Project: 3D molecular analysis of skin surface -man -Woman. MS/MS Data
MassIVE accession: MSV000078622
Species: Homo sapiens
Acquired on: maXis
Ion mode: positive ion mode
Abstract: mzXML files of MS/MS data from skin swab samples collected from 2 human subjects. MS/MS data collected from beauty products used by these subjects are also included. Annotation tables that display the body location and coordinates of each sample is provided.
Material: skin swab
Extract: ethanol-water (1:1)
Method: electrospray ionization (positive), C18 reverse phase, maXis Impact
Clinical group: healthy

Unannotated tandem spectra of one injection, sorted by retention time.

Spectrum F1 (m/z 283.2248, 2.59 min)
281.1345 / 100%
265.1440 / 48%
187.1671 / 35%
251.0888 / 35%
131.0584 / 33%
121.1076 / 29%
194.0597 / 28%
146.0720 / 27%
266.9583 / 25%
111.0475 / 24%
215.1115 / 24%
259.0715 / 24%
125.0956 / 24%
198.0327 / 24%
170.1160 / 23%
231.1296 / 22%
221.2247 / 20%
281.1015 / 20%
163.1045 / 19%
245.1146 / 19%
265.1018 / 19%
135.1192 / 18%

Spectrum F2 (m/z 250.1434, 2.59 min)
107.0435 / 100%
226.1291 / 78%
221.0294 / 76%
195.1395 / 73%
184.0603 / 70%
217.1475 / 70%
222.0157 / 68%
250.1434 / 68%
187.0392 / 67%
110.1059 / 65%
228.0602 / 63%
234.1068 / 60%
233.1093 / 59%
190.0556 / 57%
203.0824 / 56%
232.0653 / 56%
146.0407 / 54%
182.9928 / 52%
217.1211 / 51%
213.1083 / 49%
225.2174 / 49%
217.0537 / 40%

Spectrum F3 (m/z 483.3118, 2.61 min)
137.0595 / 100%
315.1219 / 97%
286.1112 / 49%
297.1134 / 49%
415.1806 / 38%
481.7264 / 37%
211.0393 / 35%
316.1265 / 34%
123.0454 / 33%
304.8636 / 32%
429.8928 / 32%
354.0918 / 31%
192.1490 / 30%
237.0709 / 30%
284.1020 / 30%
375.0508 / 30%
402.3713 / 30%
481.1640 / 30%
240.1277 / 30%
445.3314 / 30%
135.0405 / 29%
140.9873 / 29%

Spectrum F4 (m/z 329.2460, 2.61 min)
107.0489 / 100%
233.0831 / 70%
233.1102 / 57%
185.0957 / 53%
254.0453 / 50%
313.2520 / 48%
131.0470 / 46%
259.1131 / 46%
275.1339 / 46%
203.1023 / 46%
217.0801 / 46%
327.1449 / 46%
201.1220 / 43%
197.0594 / 41%
270.1376 / 40%
287.0848 / 40%
187.0788 / 39%
192.0387 / 39%
213.0909 / 39%
234.1160 / 39%
250.0816 / 39%
274.0435 / 39%

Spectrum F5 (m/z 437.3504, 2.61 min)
141.0463 / 100%
225.1159 / 98%
331.0435 / 98%
295.0831 / 93%
110.0725 / 89%
376.4355 / 89%
265.1310 / 85%
288.0701 / 85%
83.9569 / 84%
129.0998 / 84%
229.9513 / 84%
239.1235 / 82%
247.1688 / 82%
298.1502 / 78%
217.0889 / 76%
154.0717 / 75%
303.0769 / 75%
331.1086 / 75%
151.0340 / 73%
423.1982 / 73%
228.9777 / 71%
297.1204 / 71%

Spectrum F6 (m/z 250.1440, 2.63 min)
184.0549 / 100%
212.0059 / 94%
204.0705 / 92%
188.0201 / 90%
149.0912 / 88%
217.1593 / 86%
248.0863 / 80%
160.0641 / 78%
207.1434 / 76%
231.1326 / 76%
161.0121 / 73%
210.9786 / 71%
207.0575 / 67%
209.1098 / 61%
237.1092 / 61%
174.8539 / 59%
167.8423 / 57%
198.9185 / 57%
219.0194 / 53%
231.0721 / 31%
218.1574 / 25%
213.1373 / 10%

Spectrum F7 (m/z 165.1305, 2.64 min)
131.0652 / 100%
163.1045 / 96%
105.0660 / 91%
95.0473 / 74%
100.0705 / 70%
120.0793 / 70%
131.0948 / 59%
131.1404 / 54%

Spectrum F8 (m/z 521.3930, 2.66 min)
283.1535 / 100%
262.9967 / 78%
514.4469 / 77%
271.1082 / 76%
211.1009 / 68%
110.0724 / 63%
286.1649 / 63%
518.6210 / 63%
397.0799 / 58%
480.2336 / 58%
443.1208 / 55%
519.1799 / 55%
185.0794 / 52%
267.1012 / 52%
519.0970 / 51%
375.0775 / 50%
152.0333 / 49%
307.1334 / 49%
145.0516 / 47%
157.0897 / 47%
223.0604 / 47%
342.9696 / 47%

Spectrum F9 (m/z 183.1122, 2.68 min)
155.0684 / 100%
123.0432 / 46%
181.0492 / 43%
111.9994 / 34%
136.8898 / 32%
112.0163 / 31%
110.0328 / 30%
125.0177 / 28%
155.0340 / 28%
155.0910 / 28%
141.9517 / 27%
156.0664 / 27%
147.9757 / 26%
113.9303 / 25%
140.0428 / 25%
85.9671 / 25%
115.0865 / 24%
167.1026 / 24%
170.0589 / 23%
86.1222 / 23%
165.0876 / 23%
127.0416 / 22%

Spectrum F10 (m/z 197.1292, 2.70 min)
128.9847 / 100%
152.1143 / 95%
152.0090 / 86%
166.0377 / 85%
195.0952 / 80%
109.0271 / 76%
151.0391 / 76%
153.0289 / 76%
119.0828 / 75%
195.1147 / 75%
138.0612 / 73%
133.0892 / 71%
158.0016 / 71%
123.0433 / 68%
134.0160 / 68%
167.1035 / 68%
179.1081 / 68%
158.9560 / 66%
179.0868 / 63%
179.0681 / 61%
97.9658 / 58%
184.0740 / 54%

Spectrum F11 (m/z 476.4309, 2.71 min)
459.2808 / 100%
474.6865 / 35%
137.0250 / 34%
240.1280 / 33%
473.1919 / 31%
196.1027 / 29%
260.1715 / 29%
305.1037 / 29%
267.1277 / 29%
297.1208 / 29%
297.1551 / 28%
303.0807 / 28%
453.1724 / 28%
231.0543 / 27%
345.0887 / 27%
456.5165 / 27%
263.0617 / 27%
316.1434 / 27%
188.0722 / 25%
211.0771 / 25%
283.1473 / 25%
291.1350 / 25%

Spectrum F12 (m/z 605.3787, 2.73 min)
603.2061 / 100%
583.6772 / 46%
315.0370 / 43%
523.9650 / 43%
522.0582 / 40%
603.8130 / 40%
112.0880 / 40%
566.3190 / 40%
474.0755 / 39%
602.9674 / 39%
251.1172 / 38%
369.2626 / 37%
521.0948 / 36%
602.7133 / 36%
438.1637 / 35%
201.0038 / 34%
249.1109 / 34%
521.6946 / 34%
510.5739 / 33%
571.2972 / 33%
97.0286 / 32%
267.1245 / 32%

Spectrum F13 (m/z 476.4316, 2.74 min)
459.2784 / 100%
279.1369 / 70%
174.1208 / 56%
399.6663 / 56%
297.2100 / 53%
298.1541 / 53%
134.0887 / 50%
109.0312 / 44%
119.0437 / 44%
202.1028 / 44%
175.0358 / 43%
251.1285 / 43%
265.1735 / 43%
295.1177 / 42%
460.2793 / 40%
281.0052 / 39%
310.0908 / 39%
177.1191 / 38%
211.0751 / 38%
297.1503 / 38%
133.0847 / 37%
139.0942 / 37%

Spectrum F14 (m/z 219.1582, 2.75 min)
217.1038 / 100%
141.0668 / 73%
131.0858 / 44%
192.1105 / 40%
158.0691 / 39%
121.0998 / 37%
157.0650 / 37%
183.1411 / 37%
131.1064 / 35%
163.0538 / 35%
185.1149 / 35%
191.0997 / 35%
201.0884 / 35%
117.0697 / 34%
173.0563 / 34%
132.0559 / 33%
145.0542 / 33%
173.0825 / 33%
177.0951 / 33%
115.0504 / 32%
159.0708 / 32%
159.9862 / 32%

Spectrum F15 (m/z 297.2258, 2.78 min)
279.1358 / 100%
257.2438 / 75%
211.0736 / 62%
258.2492 / 38%
258.0780 / 35%
252.1429 / 35%
267.0853 / 34%
284.0452 / 33%
219.0799 / 33%
231.0905 / 31%
125.0356 / 31%
237.0891 / 31%
244.1283 / 31%
255.2330 / 31%
198.7924 / 30%
199.0876 / 30%
262.1309 / 30%
245.1117 / 29%
186.0663 / 28%
249.0873 / 28%
117.0869 / 28%
203.8347 / 28%

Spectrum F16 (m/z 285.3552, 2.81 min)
283.1473 / 100%
259.0527 / 43%
189.1299 / 39%
191.0035 / 36%
141.0891 / 34%
205.1439 / 32%
114.0771 / 31%
154.1313 / 29%
253.1363 / 29%
128.9802 / 28%
186.0611 / 28%
228.1207 / 28%
250.2257 / 28%
131.9668 / 28%
227.1223 / 28%
229.2160 / 28%
269.1513 / 28%
207.8288 / 27%
181.0425 / 26%
198.9918 / 26%
190.0998 / 26%
283.1039 / 26%

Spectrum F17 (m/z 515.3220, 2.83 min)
313.0801 / 100%
505.5195 / 100%
187.1103 / 98%
332.0949 / 98%
487.1494 / 96%
495.1002 / 96%
138.0800 / 93%
510.9564 / 91%
513.6678 / 89%
191.0751 / 88%
151.0465 / 86%
513.2275 / 86%
294.1035 / 82%
343.1069 / 82%
181.0498 / 81%
282.1038 / 81%
512.7707 / 81%
184.1174 / 79%
347.1659 / 79%
329.0306 / 77%
217.0512 / 75%
263.1814 / 75%

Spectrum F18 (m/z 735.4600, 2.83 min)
288.0302 / 100%
339.1474 / 98%
340.0251 / 95%
205.0490 / 91%
147.1107 / 89%
732.8326 / 89%
335.1443 / 86%
607.2409 / 86%
497.1745 / 84%
628.6685 / 84%
195.2455 / 82%
206.0484 / 82%
568.1439 / 82%
236.0599 / 80%
347.1770 / 80%
359.0863 / 80%
563.1794 / 80%
569.9809 / 80%
505.1321 / 79%
198.0779 / 77%
325.0184 / 77%
704.2231 / 77%

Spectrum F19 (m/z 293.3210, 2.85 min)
160.1333 / 100%
155.1069 / 51%
186.9306 / 35%
143.0928 / 33%
213.9635 / 32%
279.0672 / 31%
189.0724 / 29%
203.0856 / 27%
204.0537 / 27%
209.1188 / 27%
123.1118 / 26%
291.2344 / 26%
99.0402 / 25%
131.0837 / 25%
145.0519 / 25%
156.0170 / 25%
156.1065 / 24%
176.1195 / 24%
114.0920 / 24%
210.0637 / 24%
265.1056 / 24%
104.9968 / 23%

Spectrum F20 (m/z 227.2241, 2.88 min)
209.1562 / 100%
225.1082 / 86%
225.1468 / 59%
173.1297 / 56%
191.1465 / 56%
210.1539 / 55%
181.9878 / 54%
209.1216 / 54%
131.0882 / 53%
149.1328 / 51%
151.1100 / 51%
121.0977 / 47%
141.0229 / 45%
123.0743 / 44%
147.0551 / 43%
207.1296 / 43%
103.0526 / 42%
207.0994 / 42%
150.0942 / 41%
207.1580 / 41%
208.1429 / 41%
133.0089 / 40%

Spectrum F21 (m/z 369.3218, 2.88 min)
367.2061 / 100%
367.1738 / 68%
182.0468 / 30%
237.9806 / 27%
191.1025 / 27%
325.0757 / 25%
317.0924 / 25%
328.9258 / 25%
351.0957 / 25%
352.2136 / 24%
249.8166 / 24%
299.0826 / 23%
353.2036 / 23%
367.2770 / 23%
335.0895 / 23%
285.2843 / 22%
201.1224 / 21%
261.1032 / 21%
205.0868 / 20%
237.0698 / 20%
352.7195 / 20%
151.0367 / 19%

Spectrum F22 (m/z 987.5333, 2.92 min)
505.1308 / 100%
506.1351 / 44%
507.1338 / 12%
489.1373 / 12%
681.9893 / 10%
970.2208 / 10%
252.1300 / 9%
317.1486 / 9%
502.1257 / 9%
511.3331 / 9%
533.1643 / 9%
494.1210 / 8%
220.0424 / 8%
508.1553 / 8%
662.8772 / 7%
508.2645 / 7%
661.2030 / 7%
138.0610 / 7%
303.1011 / 7%
470.1618 / 7%
507.1750 / 7%
181.0449 / 7%

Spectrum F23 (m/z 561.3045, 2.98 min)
559.1699 / 100%
167.0699 / 86%
487.1354 / 65%
268.1562 / 48%
132.0810 / 47%
220.1488 / 47%
247.1001 / 43%
267.1535 / 43%
401.1311 / 40%
161.0602 / 39%
197.0794 / 39%
461.1194 / 39%
506.1547 / 39%
217.0509 / 38%
346.1354 / 38%
402.1600 / 38%
110.0683 / 36%
351.1363 / 34%
269.0171 / 33%
297.0999 / 33%
485.1786 / 33%
512.4545 / 33%

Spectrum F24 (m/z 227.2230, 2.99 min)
209.1525 / 100%
127.1112 / 79%
127.0708 / 66%
225.1051 / 59%
109.0994 / 55%
197.0511 / 41%
99.0560 / 37%
225.1458 / 36%
169.1243 / 35%
192.1408 / 35%
123.0786 / 32%
155.1163 / 32%
182.9498 / 32%
170.1207 / 31%
151.1104 / 30%
165.1363 / 30%
215.0474 / 30%
90.0099 / 29%
143.0861 / 28%
210.1599 / 28%
135.1239 / 28%
198.7671 / 28%

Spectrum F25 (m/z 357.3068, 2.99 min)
355.2027 / 100%
250.1551 / 73%
297.1617 / 53%
299.1133 / 52%
123.1205 / 51%
219.1255 / 48%
159.0688 / 47%
201.0911 / 47%
275.0823 / 47%
102.0926 / 46%
228.1175 / 45%
234.0796 / 45%
334.0591 / 45%
337.1723 / 44%
305.0549 / 44%
355.3024 / 44%
327.1019 / 42%
162.0643 / 41%
163.0741 / 41%
355.1337 / 41%
173.0955 / 40%
181.1216 / 40%

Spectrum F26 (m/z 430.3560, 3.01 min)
216.1199 / 100%
159.0609 / 66%
217.1283 / 47%
267.1578 / 43%
391.2258 / 32%
345.0848 / 29%
326.1202 / 28%
334.3429 / 28%
397.1280 / 28%
99.0421 / 27%
115.0349 / 27%
177.0421 / 27%
237.0940 / 27%
87.9527 / 26%
189.0831 / 25%
87.1056 / 25%
263.1100 / 24%
269.1281 / 24%
352.9920 / 23%
399.2006 / 23%
121.0604 / 23%
124.8665 / 23%

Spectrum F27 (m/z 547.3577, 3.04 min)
285.1295 / 100%
442.2552 / 17%
267.1558 / 15%
283.1172 / 12%
135.1171 / 11%
151.0538 / 11%
286.1331 / 11%
538.9513 / 10%
181.1003 / 10%
133.1007 / 10%
307.1126 / 10%
137.0600 / 10%
514.2765 / 10%
219.0816 / 9%
258.9854 / 9%
324.1471 / 9%
132.8369 / 9%
165.0188 / 9%
385.7080 / 9%
212.0873 / 9%
281.8163 / 9%
268.1500 / 8%

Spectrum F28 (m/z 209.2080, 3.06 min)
133.0988 / 100%
113.1078 / 39%
135.0765 / 39%
187.0801 / 39%
107.0864 / 38%
149.0646 / 36%
123.0786 / 33%
145.9182 / 32%
192.1436 / 32%
122.0674 / 29%
120.0837 / 24%
191.1051 / 24%
151.1124 / 23%
105.0673 / 22%
141.9601 / 20%

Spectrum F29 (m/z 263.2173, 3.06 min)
171.1006 / 100%
227.1278 / 91%
245.1368 / 88%
125.0940 / 46%
246.1384 / 29%
227.1636 / 21%
228.1291 / 20%
205.0867 / 12%
97.0991 / 12%
191.1271 / 12%
261.1260 / 12%
189.1127 / 12%
191.0089 / 12%
126.1030 / 12%
209.1521 / 12%
228.1653 / 11%
172.1061 / 11%
146.9488 / 10%
206.9832 / 10%
191.0639 / 10%
225.7524 / 10%
77.8845 / 10%

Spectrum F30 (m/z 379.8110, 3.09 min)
371.1982 / 100%
360.2071 / 83%
371.7039 / 67%
261.1222 / 35%
368.7192 / 27%
305.9590 / 26%
145.0182 / 25%
369.7173 / 25%
327.6779 / 25%
362.2107 / 25%
196.9477 / 24%
235.0974 / 24%
296.1540 / 24%
349.2056 / 24%
360.7116 / 24%
369.2201 / 24%
348.9918 / 23%
329.3080 / 23%
150.0745 / 22%
249.1405 / 22%
173.9080 / 21%
123.0410 / 20%
